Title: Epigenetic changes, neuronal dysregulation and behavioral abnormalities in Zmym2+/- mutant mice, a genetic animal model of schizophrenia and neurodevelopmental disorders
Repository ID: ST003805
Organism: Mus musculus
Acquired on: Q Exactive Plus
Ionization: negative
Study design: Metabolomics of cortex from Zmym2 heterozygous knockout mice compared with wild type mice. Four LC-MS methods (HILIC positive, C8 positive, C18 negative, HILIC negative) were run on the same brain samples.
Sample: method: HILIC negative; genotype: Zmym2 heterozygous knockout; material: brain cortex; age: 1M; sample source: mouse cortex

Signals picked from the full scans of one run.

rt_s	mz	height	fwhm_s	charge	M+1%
64	298.276	2.4e5	3	1	18
64	309.223	1.9e5	5	1	23
64	563.354	1.8e5	3	1	39
64	384.313	1.7e5	10	1	26
64	322.276	1.2e5	3	-	-
64	285.223	1.1e6	6	1	22
64	303.233	7.6e5	10	1	22
64	94.981	7.3e5	6	-	-
64	277.123	2.0e5	12	-	-
64	610.544	1.8e5	10	-	-
64	301.167	1.7e5	11	-	-
64	235.122	1.3e5	7	-	-
65	119.017	7.6e5	5	1	4
65	95.997	3.3e5	6	-	-
65	73.030	2.6e5	2	-	-
65	123.056	2.8e5	4	-	-
65	176.043	9.0e5	58	-	-
65	97.988	8.3e5	3	-	-
65	123.012	3.4e5	8	-	-
65	236.106	2.8e5	14	-	-
66	221.155	4.4e5	14	-	-
66	123.056	2.3e5	3	-	-
66	294.180	1.4e5	14	-	-
66	193.054	4.7e5	57	-	-
66	174.059	1.7e5	16	1	12
67	73.029	2.5e5	2	-	-
67	177.047	1.6e5	54	-	-
67	223.134	1.3e5	11	-	-
67	175.051	1.3e5	13	-	-
68	108.996	1.2e6	5	-	-
68	281.249	2.6e5	20	1	20
68	242.177	3.8e5	17	-	-
68	293.176	7.0e5	14	-	-
68	177.040	6.3e5	28	1	8
68	208.069	2.3e5	54	-	-
68	176.047	1.2e6	57	-	-
68	97.988	8.2e5	3	-	-
69	129.061	7.6e5	1	-	-
69	73.030	2.9e5	3	-	-
69	202.054	1.4e5	52	-	-
69	123.057	2.3e5	6	-	-
69	129.019	1.5e5	1	-	-
69	403.185	1.6e5	9	-	-
69	95.997	3.1e5	1	-	-
70	89.024	4.9e5	13	-	-
70	94.981	5.3e5	4	-	-
70	144.046	3.0e5	14	-	-
71	97.988	8.8e5	3	1	4
71	127.004	2.3e5	2	-	-
71	405.229	2.7e5	12	-	-
71	149.995	1.4e5	57	-	-
71	73.030	3.4e5	2	-	-
72	129.020	9.4e5	2	-	-
72	75.009	1.9e5	5	-	-
72	130.064	7.9e5	2	-	-
72	115.004	9.6e5	4	-	-
73	125.036	2.7e5	5	-	-
73	433.297	2.0e5	13	-	-
74	95.997	3.5e5	3	-	-
74	128.055	5.6e5	4	-	-
74	76.970	1.1e6	2	-	-
74	73.030	3.2e5	2	-	-
75	94.981	5.5e5	3	-	-
75	75.009	2.3e5	3	-	-
75	173.009	1.7e5	5	-	-
76	99.009	7.1e5	5	-	-
76	115.004	1.2e6	3	-	-
76	130.064	9.1e5	4	-	-
76	128.055	6.5e5	2	-	-
76	101.024	3.1e5	5	-	-
76	98.025	1.3e5	26	-	-
76	97.988	8.9e5	3	-	-
76	125.036	3.3e5	2	-	-
76	95.997	3.0e5	4	-	-
76	75.009	2.5e5	2	-	-
77	76.970	1.2e6	1	-	-
77	94.981	5.0e5	3	-	-
77	73.029	3.4e5	1	-	-
77	241.083	1.3e6	15	-	-
77	133.051	1.5e5	15	-	-
78	112.052	8.6e5	7	-	-
78	127.004	4.0e5	14	-	-
78	115.004	1.4e6	3	-	-
78	128.055	8.2e5	3	-	-
78	71.014	7.4e5	8	-	-
78	130.058	1.8e5	15	-	-
78	130.064	1.2e6	2	-	-
78	101.024	3.9e5	4	-	-
78	89.024	7.3e5	9	-	-
78	165.056	1.6e5	15	-	-
79	125.036	3.6e5	3	1	9
79	73.029	3.4e5	2	-	-
79	146.018	2.3e5	15	-	-
79	111.009	5.8e5	8	-	-
80	83.014	5.3e5	9	-	-
80	94.981	5.0e5	3	-	-
80	125.036	3.6e5	1	-	-
80	242.087	1.6e5	14	1	15
80	97.988	8.6e5	2	-	-
80	87.009	6.1e5	16	-	-
80	75.009	3.1e5	4	-	-
80	72.993	2.2e5	7	-	-
80	150.032	1.3e5	10	-	-
80	121.041	1.6e5	15	-	-
80	143.035	1.9e5	13	-	-
80	133.014	1.6e5	11	-	-
81	130.064	1.3e6	3	1	3
81	95.997	2.9e5	3	-	-
81	71.014	9.0e5	3	-	-
81	89.024	7.5e5	3	-	-
81	99.009	9.6e5	12	-	-
81	128.055	9.1e5	3	-	-
81	205.036	4.6e5	13	-	-
81	173.009	2.7e5	11	1	11
82	83.014	5.1e5	8	1	8
82	142.999	2.7e5	15	-	-
82	602.347	3.0e5	38	-	-
82	76.970	1.2e6	2	-	-
82	97.988	8.5e5	3	-	-
83	125.036	3.2e5	3	-	-
83	112.052	1.0e6	4	-	-
84	89.024	8.3e5	1	-	-
84	85.030	6.6e5	10	-	-
84	95.997	3.2e5	6	-	-
84	128.055	8.0e5	1	-	-
85	76.970	1.4e6	2	-	-
85	73.030	3.9e5	11	-	-
85	125.036	3.1e5	4	-	-
85	246.941	1.7e5	21	-	-
85	71.014	1.0e6	4	-	-
85	101.024	5.4e5	6	-	-
85	118.993	2.6e5	85	-	-
85	89.024	8.5e5	2	-	-
86	85.030	6.9e5	3	-	-
86	112.052	1.3e6	3	-	-
86	296.083	1.9e5	11	-	-
86	76.970	1.3e6	2	-	-
86	112.023	8.6e5	3	-	-
86	72.993	1.4e5	3	-	-
87	155.010	9.7e5	6	-	-
87	227.068	8.4e5	12	1	11
87	113.024	5.1e5	6	-	-
87	111.016	1.8e5	3	-	-
88	75.009	2.1e5	3	-	-
88	184.062	1.6e5	11	-	-
88	94.981	6.3e5	8	-	-
88	232.925	4.7e5	21	-	-
88	89.024	9.5e5	4	-	-
88	97.988	9.0e5	4	-	-
88	95.997	3.1e5	3	-	-
88	112.017	1.8e5	3	-	-
88	85.030	6.5e5	1	-	-
89	113.024	6.7e5	2	1	7
89	146.966	6.5e5	17	-	-
89	245.078	5.1e5	14	-	-
90	75.009	1.8e5	2	-	-
91	112.052	1.4e6	5	-	-
91	193.072	3.3e5	16	-	-
92	101.024	5.8e5	3	-	-
92	233.155	1.6e5	4	-	-
92	94.981	4.9e5	1	-	-
92	90.986	4.8e5	1	-	-
92	89.024	1.1e6	4	-	-
92	95.997	3.1e5	2	-	-
92	112.017	3.0e5	4	-	-
93	85.030	7.6e5	6	-	-
93	94.981	5.2e5	3	-	-
93	89.024	1.2e6	1	-	-
93	129.061	5.0e5	3	-	-
94	76.970	1.2e6	2	-	-
94	292.892	1.2e5	18	-	-
94	73.030	3.5e5	3	-	-
94	112.017	3.2e5	4	-	-
94	101.024	7.0e5	2	-	-
95	97.988	8.4e5	3	-	-
95	113.024	7.9e5	13	-	-
95	89.024	1.3e6	1	-	-
95	95.997	3.1e5	4	-	-
95	123.056	2.3e5	21	-	-
96	122.976	1.3e5	76	-	-
96	76.970	1.2e6	2	-	-
96	123.056	2.5e5	4	-	-
97	71.014	1.2e6	13	-	-
97	94.981	5.8e5	2	-	-
97	131.035	2.6e5	10	1	7
97	255.089	1.6e5	13	-	-
98	76.970	1.4e6	2	-	-
98	95.997	3.3e5	11	-	-
98	123.012	2.7e5	14	-	-
98	99.009	1.9e5	8	-	-
98	148.063	1.6e5	15	-	-
98	165.077	1.2e6	18	-	-
98	155.010	1.0e6	14	-	-
98	147.030	7.0e5	11	-	-
98	94.981	5.1e5	3	-	-
98	129.019	4.9e5	3	-	-
98	223.083	3.7e5	13	-	-
98	149.046	3.4e5	12	1	10
99	75.009	2.1e5	6	-	-
99	140.018	5.1e5	88	-	-
99	163.061	1.3e6	14	-	-
99	223.028	3.3e5	10	-	-
99	83.014	2.1e5	23	-	-
100	75.009	2.0e5	4	-	-
100	85.030	5.5e5	4	-	-
100	129.019	3.8e5	3	1	9
100	122.025	2.4e5	4	-	-
100	101.024	1.0e6	8	-	-
100	147.066	2.1e5	16	-	-
100	114.056	1.4e5	22	-	-
100	124.052	1.4e5	3	-	-
100	76.970	1.3e6	2	-	-
100	87.045	1.4e5	19	-	-
101	117.056	2.6e5	17	1	7
101	90.986	7.1e5	11	-	-
101	94.981	5.9e5	2	-	-
101	100.934	3.4e5	6	-	-
101	123.012	3.0e5	7	-	-
101	137.036	1.3e5	13	-	-
101	73.029	3.7e5	3	-	-
101	122.025	3.6e5	2	-	-
101	143.046	2.7e5	17	-	-
103	130.087	1.8e5	88	-	-
103	97.988	8.2e5	6	-	-
104	76.970	1.4e6	3	-	-
104	96.045	1.2e5	1	-	-
104	82.030	9.5e5	5	-	-
104	124.040	3.4e5	4	-	-
105	134.047	1.1e6	29	1	7
105	94.981	5.2e5	3	-	-
105	122.025	4.6e5	4	-	-
105	256.060	2.8e5	29	-	-
105	100.040	2.0e5	16	-	-
105	116.929	1.4e5	49	-	-
105	626.349	2.4e5	37	-	-
105	130.944	2.0e5	9	-	-
105	75.009	1.8e5	10	-	-
105	94.030	1.7e5	6	-	-
106	129.019	1.9e5	2	-	-
106	266.090	2.3e5	13	-	-
106	200.047	1.2e5	5	-	-
106	94.981	5.2e5	3	-	-
106	124.040	4.2e5	2	-	-
107	307.062	2.1e5	14	1	27
107	99.009	1.5e5	2	-	-
107	120.046	1.3e5	11	-	-
107	122.025	6.3e5	2	-	-
107	76.970	1.2e6	4	-	-
107	325.066	5.9e5	10	-	-
108	242.694	4.3e5	12	-	-
108	108.046	3.9e5	13	-	-
108	202.061	2.6e5	9	-	-
108	94.030	2.6e5	6	-	-
108	122.025	6.6e5	2	-	-
108	583.383	1.7e5	39	-	-
108	509.114	1.4e5	5	-	-
108	153.039	5.1e5	10	-	-
108	154.034	3.1e5	10	-	-
108	123.056	3.1e5	12	-	-
108	138.056	3.0e5	12	-	-
109	281.036	1.3e6	13	1	13
109	487.132	1.2e6	6	1	20
109	182.046	7.0e5	12	-	-
109	95.997	3.9e5	3	-	-
109	381.007	3.2e5	14	-	-
109	347.048	2.9e5	8	-	-
109	123.012	2.8e5	5	-	-
109	303.030	2.4e5	11	-	-
109	130.944	2.3e5	10	-	-
109	96.046	1.9e5	5	-	-
109	301.022	1.3e5	5	-	-
109	124.040	4.8e5	3	-	-
109	243.428	3.4e5	11	-	-
109	100.934	3.3e5	23	-	-
109	244.060	8.3e5	11	-	-
109	94.981	4.6e5	3	-	-
109	164.036	2.1e5	10	-	-
109	126.003	1.3e5	75	-	-
110	580.363	8.3e5	41	1	39
110	582.379	5.4e5	17	-	-
110	280.043	3.8e5	13	-	-
110	141.039	2.3e5	11	-	-
110	480.310	4.2e5	40	-	-
110	117.019	3.8e5	13	-	-
110	328.040	2.0e5	10	-	-
110	126.056	1.9e5	13	-	-
110	122.976	2.0e5	18	-	-
110	133.051	1.5e5	10	-	-
110	122.025	6.0e5	2	-	-
110	132.030	1.7e5	8	-	-
111	243.083	1.4e5	11	-	-
111	89.024	1.3e6	6	-	-
111	82.030	1.1e6	3	-	-
111	100.040	1.8e5	8	-	-
112	101.024	1.1e6	2	-	-
112	555.351	8.0e5	41	1	22
112	73.030	3.7e5	7	-	-
112	95.997	3.2e5	2	-	-
112	481.313	1.4e5	10	-	-
112	97.988	8.9e5	7	-	-
112	90.986	6.1e5	5	-	-
112	123.056	3.0e5	3	-	-
112	105.019	1.4e5	27	-	-
113	89.024	1.2e6	6	1	4
113	94.981	6.1e5	3	-	-
113	101.024	1.1e6	2	-	-
113	75.009	1.7e5	2	-	-
114	95.997	2.9e5	2	-	-
115	90.986	7.5e5	10	-	-
115	94.981	6.3e5	2	-	-
115	85.030	4.0e5	12	-	-
115	123.012	3.7e5	10	-	-
115	115.921	1.8e5	46	-	-
115	101.024	1.2e6	2	-	-
115	108.996	1.1e6	5	-	-
115	283.079	1.8e5	26	-	-
116	123.056	2.7e5	1	-	-
116	85.030	4.4e5	2	-	-
116	75.009	1.5e5	2	-	-
116	136.937	1.3e5	1	-	-
116	108.996	1.1e6	2	-	-
116	95.997	3.0e5	3	-	-
117	73.030	4.1e5	2	-	-
118	101.024	1.2e6	1	-	-
118	122.976	1.3e5	4	-	-
118	99.006	1.4e5	22	-	-
118	146.966	8.9e5	26	-	-
118	85.030	4.5e5	2	-	-
118	73.030	3.6e5	1	-	-
118	75.009	1.4e5	1	-	-
119	71.014	8.7e5	5	-	-
119	73.030	3.9e5	4	-	-
119	136.937	1.4e5	5	-	-
119	173.958	4.4e5	8	-	-
119	95.997	3.4e5	3	-	-
119	116.973	1.2e5	16	-	-
120	141.017	1.2e6	5	-	-
122	71.014	8.7e5	2	-	-
122	119.947	1.5e5	20	-	-
122	75.009	1.4e5	11	-	-
122	123.056	2.6e5	4	-	-
123	276.943	1.3e5	15	-	-
123	173.958	5.3e5	4	-	-
123	155.010	1.1e6	22	-	-
123	71.014	9.6e5	2	-	-
124	97.988	9.3e5	4	-	-
124	95.997	3.4e5	4	-	-
124	253.093	2.4e5	17	-	-
124	257.090	1.6e5	9	-	-
124	90.986	6.2e5	3	-	-
124	73.030	3.8e5	2	1	5
124	254.961	1.6e5	31	-	-
125	183.076	1.9e5	14	-	-
125	173.958	5.1e5	2	-	-
126	73.030	3.8e5	2	-	-
126	95.997	3.4e5	1	-	-
126	305.082	2.6e5	6	-	-
126	141.017	1.2e6	1	-	-
126	108.996	1.1e6	2	-	-
126	71.014	9.2e5	3	-	-
126	163.061	5.8e5	15	-	-
126	209.067	3.7e5	17	-	-
126	109.041	3.4e5	4	-	-
126	272.062	1.5e5	11	-	-
126	217.049	1.3e5	13	-	-
127	151.040	4.3e5	8	1	11
127	73.030	4.1e5	5	-	-
127	95.997	3.4e5	1	1	7
127	161.046	1.4e5	27	-	-
127	97.030	1.2e5	15	-	-
127	173.958	5.4e5	3	-	-
127	131.035	2.8e5	8	-	-
127	123.012	2.4e5	3	-	-
128	119.035	5.9e5	39	1	6
128	90.986	5.5e5	4	-	-
128	245.044	2.4e5	10	-	-
128	71.014	8.7e5	1	-	-
128	143.035	2.1e5	25	-	-
128	136.937	1.3e5	2	-	-
128	100.934	2.6e5	27	-	-
128	123.057	2.4e5	7	-	-
129	155.010	1.2e6	5	-	-
129	169.041	1.2e5	5	-	-
129	85.030	4.2e5	14	-	-
129	95.997	3.2e5	2	-	-
129	97.988	9.8e5	2	-	-
130	141.017	1.2e6	31	-	-
130	71.014	9.0e5	3	-	-
130	94.981	7.3e5	15	-	-
130	122.976	1.7e5	13	-	-
130	75.009	1.2e5	4	-	-
130	179.056	3.3e5	18	-	-
130	226.063	2.3e5	5	1	14
131	90.986	4.7e5	8	-	-
131	95.997	3.4e5	2	-	-
131	109.041	8.4e5	5	-	-
131	152.047	2.6e5	10	1	8
131	97.988	9.6e5	3	-	-
131	97.004	2.9e5	3	-	-
132	110.036	2.3e5	11	-	-
